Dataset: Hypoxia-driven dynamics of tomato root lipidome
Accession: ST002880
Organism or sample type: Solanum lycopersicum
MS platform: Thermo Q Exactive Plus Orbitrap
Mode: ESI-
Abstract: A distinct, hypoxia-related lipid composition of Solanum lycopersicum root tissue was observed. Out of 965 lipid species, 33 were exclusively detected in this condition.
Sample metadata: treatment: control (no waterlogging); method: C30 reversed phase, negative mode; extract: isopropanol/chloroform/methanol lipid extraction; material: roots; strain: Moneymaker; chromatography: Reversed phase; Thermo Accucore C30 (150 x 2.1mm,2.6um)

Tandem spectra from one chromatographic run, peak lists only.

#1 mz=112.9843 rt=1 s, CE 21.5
Mass  Abund
68.994  1000
70.454  18
112.984  98

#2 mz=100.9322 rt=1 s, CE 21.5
Mass  Abund
77.891  7
83.930  11
95.003  6
100.932  1000

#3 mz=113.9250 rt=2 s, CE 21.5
Mass  Abund
68.994  1000
69.998  921
72.992  51
96.080  50
113.925  242

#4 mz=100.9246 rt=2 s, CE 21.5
Mass  Abund
99.924  65
100.903  882
100.925  95
100.932  163
100.945  1000

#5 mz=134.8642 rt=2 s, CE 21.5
Mass  Abund
134.843  6
134.864  1000
134.917  6

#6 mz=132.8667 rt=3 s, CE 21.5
Mass  Abund
70.028  14
115.919  7
132.867  1000

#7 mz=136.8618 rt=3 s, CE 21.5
Mass  Abund
92.918  15
92.992  6
93.033  11
136.862  1000

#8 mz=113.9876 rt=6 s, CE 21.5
Mass  Abund
68.994  1000
69.998  788
83.917  35
97.930  98
113.988  111

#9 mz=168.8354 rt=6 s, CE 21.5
Mass  Abund
66.014  17
71.049  41
71.992  18
124.885  50
125.059  39
125.096  388
168.835  1000

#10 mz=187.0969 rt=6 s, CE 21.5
Mass  Abund
70.877  76
99.924  69
115.919  31
116.927  28
125.096  450
125.872  103
126.099  44
141.867  140
142.897  72
143.883  29
143.898  122
158.892  156
159.893  157
187.097  1000

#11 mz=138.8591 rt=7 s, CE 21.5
Mass  Abund
54.923  86
70.892  459
111.008  142
138.859  1000

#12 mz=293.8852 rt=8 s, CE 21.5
Mass  Abund
50.934  41
112.984  1000
114.958  49
141.892  88
159.899  64
221.155  209
235.879  126
236.105  335
237.109  90
248.887  66
293.882  61
